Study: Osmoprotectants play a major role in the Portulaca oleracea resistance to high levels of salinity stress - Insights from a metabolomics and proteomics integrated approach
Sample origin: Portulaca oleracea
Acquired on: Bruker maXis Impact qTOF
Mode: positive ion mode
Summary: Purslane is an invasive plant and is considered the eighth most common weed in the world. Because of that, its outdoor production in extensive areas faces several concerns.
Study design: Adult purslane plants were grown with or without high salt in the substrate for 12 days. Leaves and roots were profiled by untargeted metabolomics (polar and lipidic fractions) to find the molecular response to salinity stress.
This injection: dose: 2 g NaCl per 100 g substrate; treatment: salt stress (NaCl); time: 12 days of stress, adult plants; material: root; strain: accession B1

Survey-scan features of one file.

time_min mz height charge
9.82 290.2 8.0e2 -
9.83 327.2 1.4e3 -
9.83 468.4 9.7e2 -
9.84 836.6 1.3e3 -
9.84 336.9 8.0e2 -
9.85 878.6 1.3e3 -
9.85 362.9 1.2e3 -
9.85 360.3 9.0e2 -
9.85 984.2 8.7e2 -
9.85 391.3 8.1e2 -
9.86 867.6 1.0e3 -
9.86 855.6 9.2e2 -
9.87 473.8 1.1e3 -
9.87 797.2 1.0e3 -
9.87 623.5 9.3e2 -
9.88 354.3 9.2e2 -
9.90 955.2 9.7e2 -
9.91 307.2 2.4e3 -
9.91 862.7 1.9e3 -
9.91 301.1 1.6e3 -
9.91 451.5 1.1e3 -
9.92 526.4 1.0e3 -
9.92 836.3 9.7e2 -
9.92 523.9 9.5e2 -
9.92 664.5 8.5e2 -
9.92 623.5 2.1e3 -
9.92 327.2 1.6e3 -
9.92 835.6 1.2e3 -
9.92 814.7 1.1e3 -
9.92 752.0 8.6e2 -
9.93 780.6 8.5e2 -
9.93 875.0 8.5e2 -
9.94 877.6 2.2e3 -
9.94 861.7 2.0e3 -
9.94 362.9 1.6e3 -
9.94 492.8 1.2e3 -
9.94 897.1 1.0e3 -
9.94 778.5 8.6e2 -
9.95 954.7 8.6e2 -
9.95 315.2 8.1e2 -
9.96 809.6 9.4e2 1
9.97 307.2 2.2e3 -
9.97 430.9 1.0e3 -
9.98 624.5 1.2e3 -
9.98 797.6 9.3e2 -
9.98 719.9 9.3e2 -
9.99 307.2 2.2e3 -
9.99 438.4 9.0e2 -
9.99 637.4 8.4e2 -
10.00 301.1 1.4e3 -
10.00 1013.2 8.9e2 -
10.01 625.5 1.0e3 -
10.01 313.2 8.7e2 -
10.01 367.1 8.2e2 -
10.02 285.0 1.9e3 -
10.02 430.9 1.2e3 -
10.02 816.9 8.3e2 -
10.03 591.6 1.1e3 -
10.03 868.1 8.7e2 -
10.03 720.2 8.3e2 -
10.04 623.5 2.2e3 -
10.04 639.5 1.4e3 -
10.04 778.2 1.3e3 -
10.04 925.7 1.1e3 -
10.05 549.4 1.1e3 -
10.05 739.5 1.0e3 -
10.05 406.3 9.7e2 -
10.06 714.6 9.9e2 -
10.06 495.8 8.9e2 -
10.06 306.9 8.3e2 -
10.09 700.8 1.0e3 -
10.09 522.6 8.2e2 -
10.10 587.5 2.2e3 -
10.10 327.2 1.5e3 -
10.10 297.9 8.7e2 -
10.11 933.0 8.5e2 -
10.12 637.5 8.8e2 -
10.12 675.2 8.7e2 -
10.12 777.9 8.3e2 -
10.12 359.3 1.1e3 -
10.13 431.2 1.0e3 -
10.13 339.3 9.1e2 -
10.14 301.1 1.7e3 -
10.14 758.6 9.2e2 -
10.14 596.5 8.6e2 -
10.14 482.4 8.2e2 -
10.15 327.2 1.5e3 -
10.15 588.5 1.2e3 -
10.16 590.5 1.8e3 -
10.16 293.2 1.3e3 -
10.16 609.5 1.1e3 -
10.16 758.9 1.1e3 -
10.16 306.9 1.0e3 -
10.17 307.2 2.1e3 -
10.17 611.5 1.5e3 1
10.18 595.5 1.3e3 -
10.18 362.9 1.3e3 -
10.18 388.2 9.6e2 -
10.18 353.3 9.0e2 -
10.19 308.2 1.1e3 -
10.19 602.5 8.5e2 -
10.21 301.1 1.3e3 -
10.21 362.9 1.1e3 -
10.21 797.2 8.6e2 -
10.22 327.2 1.4e3 -
10.22 623.5 1.0e3 -
10.22 719.9 9.9e2 -
10.22 954.7 8.5e2 -
10.22 285.0 1.6e3 -
10.22 926.2 9.7e2 -
10.22 867.6 9.1e2 -
10.23 367.1 8.7e2 -
10.25 759.2 1.2e3 -
10.25 359.3 8.0e2 -
10.26 1042.2 8.3e2 -
10.27 824.6 1.0e3 -
10.27 720.2 9.5e2 -
10.27 327.0 1.3e3 -
10.27 835.7 1.1e3 1
10.27 313.1 8.9e2 -
10.28 301.1 1.5e3 -
10.28 739.9 9.2e2 -
10.28 840.6 9.0e2 -
10.28 486.3 8.6e2 -
10.29 336.9 9.5e2 -
10.29 894.6 9.0e2 -
10.30 471.8 1.4e3 -
10.30 818.7 1.1e3 -
10.30 324.2 1.1e3 -
10.30 836.6 1.1e3 -
10.31 430.9 9.8e2 -
10.31 354.3 8.8e2 -
10.31 692.6 8.1e2 -
10.32 294.9 2.5e3 -
10.32 362.9 1.2e3 -
10.32 722.5 8.8e2 -
10.32 851.6 1.4e3 1
10.32 523.9 9.4e2 -
10.32 830.7 8.6e2 -
10.32 868.1 8.4e2 -
10.33 327.2 1.6e3 -
10.33 823.6 1.5e3 -
10.33 897.1 1.0e3 -
10.34 301.1 1.3e3 -
10.37 758.6 1.0e3 -
10.37 693.5 9.0e2 -
10.38 301.1 1.3e3 -
10.38 839.6 1.3e3 -
10.38 339.3 1.2e3 -
10.38 446.9 8.9e2 -
10.39 362.9 1.4e3 -
10.39 661.8 1.0e3 -
10.39 397.3 9.2e2 -
10.40 700.8 1.1e3 -
10.40 824.6 9.9e2 -
10.41 692.6 9.7e2 -
10.42 388.2 1.2e3 -
10.43 810.1 9.1e2 -
10.43 714.6 8.8e2 -
10.43 752.0 8.1e2 -
10.44 720.2 9.4e2 -
10.44 378.9 9.1e2 -
10.45 778.2 8.8e2 -
10.46 362.9 1.4e3 -
10.47 431.2 8.2e2 -
10.48 955.2 9.6e2 -
10.48 315.2 9.1e2 -
10.49 486.3 9.8e2 -
10.49 700.9 8.8e2 -
10.49 797.6 8.6e2 -
10.49 473.8 8.0e2 -
10.50 354.3 9.4e2 -
10.50 758.2 9.0e2 -
10.50 836.3 8.4e2 -
10.50 327.1 8.2e2 -
10.51 327.2 1.9e3 -
10.51 285.0 1.9e3 -
10.51 506.9 9.6e2 -
10.51 550.6 9.1e2 -
10.51 751.5 1.0e3 -
10.51 868.1 9.5e2 -
10.51 697.6 8.4e2 -
10.51 797.2 8.2e2 -
10.52 307.2 1.7e3 -
10.53 367.1 8.4e2 -
10.53 700.5 8.2e2 -
10.54 817.3 1.2e3 -
10.54 486.3 9.8e2 -
10.54 430.9 9.7e2 -
10.55 713.6 1.6e3 -
10.56 549.4 9.5e2 -
10.56 816.9 8.6e2 -
10.57 722.5 1.1e3 -
10.57 739.5 9.8e2 -
10.58 294.9 2.3e3 -
10.58 897.1 1.0e3 -
10.58 438.4 8.8e2 -
10.60 719.9 9.0e2 -
10.61 431.2 9.9e2 -
10.61 810.1 9.8e2 -
